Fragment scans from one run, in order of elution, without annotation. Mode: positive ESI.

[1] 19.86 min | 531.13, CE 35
strong (>30%): 394.83 512.55 513.28
medium (5-30%): 377.31 385.00 395.50 401.18 433.49 450.96 468.46 490.35 494.85 508.82 522.37

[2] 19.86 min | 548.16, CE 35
strong (>30%): 395.01
medium (5-30%): 282.80 377.05 476.88 494.86 512.43 513.07 529.86 530.62
weak (<5%): 231.16 282.09

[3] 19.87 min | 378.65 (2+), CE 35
strong (>30%): 364.68 369.58
medium (5-30%): 304.20 318.26 355.76 370.24
weak (<5%): 309.16 334.09 337.09

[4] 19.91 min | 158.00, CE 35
strong (>30%): 117.04
medium (5-30%): 107.03

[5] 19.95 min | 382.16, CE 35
strong (>30%): 338.26
medium (5-30%): 320.23

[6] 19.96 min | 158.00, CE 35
strong (>30%): 117.01
medium (5-30%): 106.99

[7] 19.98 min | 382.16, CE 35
strong (>30%): 338.22
medium (5-30%): 320.26 339.19

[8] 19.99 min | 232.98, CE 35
strong (>30%): 191.86
medium (5-30%): 209.76 218.03
weak (<5%): 176.96 194.91

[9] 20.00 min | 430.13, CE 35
strong (>30%): 394.95 412.53
medium (5-30%): 394.32 411.46 421.19

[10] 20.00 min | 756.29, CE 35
strong (>30%): 617.21 635.10 738.18
medium (5-30%): 472.22 480.20 591.18 607.25 710.33 720.28
weak (<5%): 454.16 589.04 728.16

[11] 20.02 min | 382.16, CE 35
strong (>30%): 338.25
medium (5-30%): 320.20 339.23
weak (<5%): 321.21

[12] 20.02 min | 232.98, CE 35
strong (>30%): 191.92
medium (5-30%): 209.85 218.02
weak (<5%): 176.99 194.93

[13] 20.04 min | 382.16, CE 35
strong (>30%): 338.28
medium (5-30%): 320.27 339.24
weak (<5%): 321.26

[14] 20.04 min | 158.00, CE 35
strong (>30%): 117.03
medium (5-30%): 107.01

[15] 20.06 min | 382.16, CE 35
strong (>30%): 338.27
medium (5-30%): 320.21 339.27
weak (<5%): 321.35

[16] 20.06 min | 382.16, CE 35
strong (>30%): 338.24
medium (5-30%): 320.29 339.22
weak (<5%): 321.23

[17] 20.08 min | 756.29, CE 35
strong (>30%): 617.17 635.26 738.21
medium (5-30%): 454.21 472.20 480.20 589.12 591.23 607.23 634.65 710.37 720.28
weak (<5%): 498.26 519.14

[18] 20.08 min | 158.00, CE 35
strong (>30%): 117.03
medium (5-30%): 107.08
weak (<5%): 141.13

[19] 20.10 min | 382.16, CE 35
strong (>30%): 338.20
medium (5-30%): 320.22 339.25

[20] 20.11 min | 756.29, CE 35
strong (>30%): 617.19 635.11 738.21
medium (5-30%): 472.29 480.22 589.26 591.26 607.24 710.25 720.33
weak (<5%): 454.16 519.13 728.38

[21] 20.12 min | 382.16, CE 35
strong (>30%): 338.24
medium (5-30%): 320.21 339.24
weak (<5%): 321.28

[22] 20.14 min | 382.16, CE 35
strong (>30%): 338.23
medium (5-30%): 320.21 339.22
weak (<5%): 321.25

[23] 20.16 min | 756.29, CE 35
strong (>30%): 617.15 635.14 738.23
medium (5-30%): 454.28 472.17 480.08 589.18 607.20 709.90 710.51 720.27
weak (<5%): 398.24 519.23 591.15

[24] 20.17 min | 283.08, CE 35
strong (>30%): 147.11
medium (5-30%): 134.13 211.29 265.11 266.97
weak (<5%): 247.30 264.12

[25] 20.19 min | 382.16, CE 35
strong (>30%): 338.21
medium (5-30%): 320.20
weak (<5%): 335.74

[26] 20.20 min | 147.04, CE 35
strong (>30%): 119.14
medium (5-30%): 106.07
weak (<5%): 105.10

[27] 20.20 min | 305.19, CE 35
strong (>30%): 198.24 246.04

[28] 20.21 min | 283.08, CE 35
strong (>30%): 134.18 147.10 265.14
medium (5-30%): 135.25 210.30 211.09 247.35 251.03 264.39 267.11
weak (<5%): 95.24

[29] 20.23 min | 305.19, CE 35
strong (>30%): 198.16 246.10
medium (5-30%): 199.18 247.16

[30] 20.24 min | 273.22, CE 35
strong (>30%): 114.15
weak (<5%): 255.17

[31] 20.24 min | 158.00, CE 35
strong (>30%): 117.05
medium (5-30%): 107.03
weak (<5%): 141.11

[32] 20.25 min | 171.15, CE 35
strong (>30%): 89.15
medium (5-30%): 72.15 153.13

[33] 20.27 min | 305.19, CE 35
strong (>30%): 198.15 246.07
medium (5-30%): 199.13 247.05
weak (<5%): 287.12

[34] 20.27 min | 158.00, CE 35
strong (>30%): 117.04
medium (5-30%): 107.02
weak (<5%): 141.12

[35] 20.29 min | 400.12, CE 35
strong (>30%): 152.19
medium (5-30%): 363.88 377.76 382.07

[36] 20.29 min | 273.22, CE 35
strong (>30%): 114.17
medium (5-30%): 255.04

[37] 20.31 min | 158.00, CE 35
strong (>30%): 97.00 117.03
medium (5-30%): 77.09 107.06 115.10 118.03 128.97 141.08
weak (<5%): 95.06 139.09

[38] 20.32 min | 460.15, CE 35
strong (>30%): 423.99 424.98 442.16 442.86
medium (5-30%): 177.07 195.15 406.74 441.18
weak (<5%): 230.90 279.35 303.00 320.76 415.41 450.95

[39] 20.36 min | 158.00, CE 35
strong (>30%): 117.02
medium (5-30%): 107.02

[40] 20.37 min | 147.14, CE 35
strong (>30%): 106.09 119.21 129.09
medium (5-30%): 77.15 81.30 91.30 105.30 111.04 130.15 132.61 135.08
weak (<5%): 103.14 104.53 143.51

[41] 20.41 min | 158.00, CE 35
strong (>30%): 117.02
medium (5-30%): 107.04

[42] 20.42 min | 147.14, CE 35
strong (>30%): 105.20 106.16 119.13 129.12
medium (5-30%): 77.10 91.30 101.23 102.25 103.12 124.10 125.81 126.70 130.08 135.15

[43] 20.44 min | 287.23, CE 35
strong (>30%): 86.24 132.12 182.17 200.15
medium (5-30%): 130.18 183.22 201.14 228.20 241.20
weak (<5%): 210.06 229.35 242.22

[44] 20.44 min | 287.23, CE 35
strong (>30%): 182.15 200.15
medium (5-30%): 86.19 130.10 132.16 183.20 201.21 228.19 241.25
weak (<5%): 242.33

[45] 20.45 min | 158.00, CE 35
strong (>30%): 117.00
medium (5-30%): 107.03

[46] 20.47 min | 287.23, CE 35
strong (>30%): 86.17 132.17 182.15 200.12
medium (5-30%): 130.18 183.23 201.25 228.22 241.27
weak (<5%): 242.21

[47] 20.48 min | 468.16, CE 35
strong (>30%): 380.19 424.20
medium (5-30%): 362.25 406.14
weak (<5%): 382.26

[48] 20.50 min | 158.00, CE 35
strong (>30%): 117.01
medium (5-30%): 107.14

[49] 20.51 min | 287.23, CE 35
strong (>30%): 132.15 182.17 200.18
medium (5-30%): 86.14 130.16 183.30 201.09 228.20 241.33 242.32
weak (<5%): 131.33 268.93

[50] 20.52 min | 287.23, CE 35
strong (>30%): 132.09 182.19 200.15
medium (5-30%): 86.16 130.10 183.19 201.15 228.18 241.22 242.33

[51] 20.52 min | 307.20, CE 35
strong (>30%): 120.14 146.13 166.14 192.11 220.23 265.87
medium (5-30%): 103.19 143.19 164.19 191.50 202.20 219.56 261.18 289.07

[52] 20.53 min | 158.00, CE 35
strong (>30%): 117.02
medium (5-30%): 107.08

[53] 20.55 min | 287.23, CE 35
strong (>30%): 86.19 132.15 182.19 200.20
medium (5-30%): 130.18 201.28 228.24 241.20 242.24
weak (<5%): 183.22

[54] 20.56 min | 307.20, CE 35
strong (>30%): 120.17 146.09 166.09 192.09 220.17 261.17
medium (5-30%): 143.14 144.98 164.13 202.12 248.08 265.84 288.98
weak (<5%): 103.17

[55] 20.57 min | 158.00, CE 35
strong (>30%): 117.04
medium (5-30%): 107.03

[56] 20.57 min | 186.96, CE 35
strong (>30%): 145.94
medium (5-30%): 97.04 115.02 125.00 129.07 142.96 163.97
weak (<5%): 169.17

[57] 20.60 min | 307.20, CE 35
strong (>30%): 120.11 146.12 166.18 192.06 220.05 265.86
medium (5-30%): 103.15 128.15 143.13 164.11 202.16 206.16 261.21 289.04

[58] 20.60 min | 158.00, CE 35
strong (>30%): 117.01
medium (5-30%): 107.07

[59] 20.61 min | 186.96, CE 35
strong (>30%): 114.97 145.97
medium (5-30%): 97.07 124.95 129.01 143.00 164.02
weak (<5%): 169.06

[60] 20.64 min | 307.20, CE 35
strong (>30%): 120.16 146.09 166.18 192.16 220.16 265.95
medium (5-30%): 153.18 164.15 202.11 206.19 244.22 261.16 265.24 289.09

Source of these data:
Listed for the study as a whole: Physcomitrium patens, blank sample
MS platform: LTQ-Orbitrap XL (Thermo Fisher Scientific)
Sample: organism: Physcomitrium patens; strain: Gransden; tissue: gametophore
Project: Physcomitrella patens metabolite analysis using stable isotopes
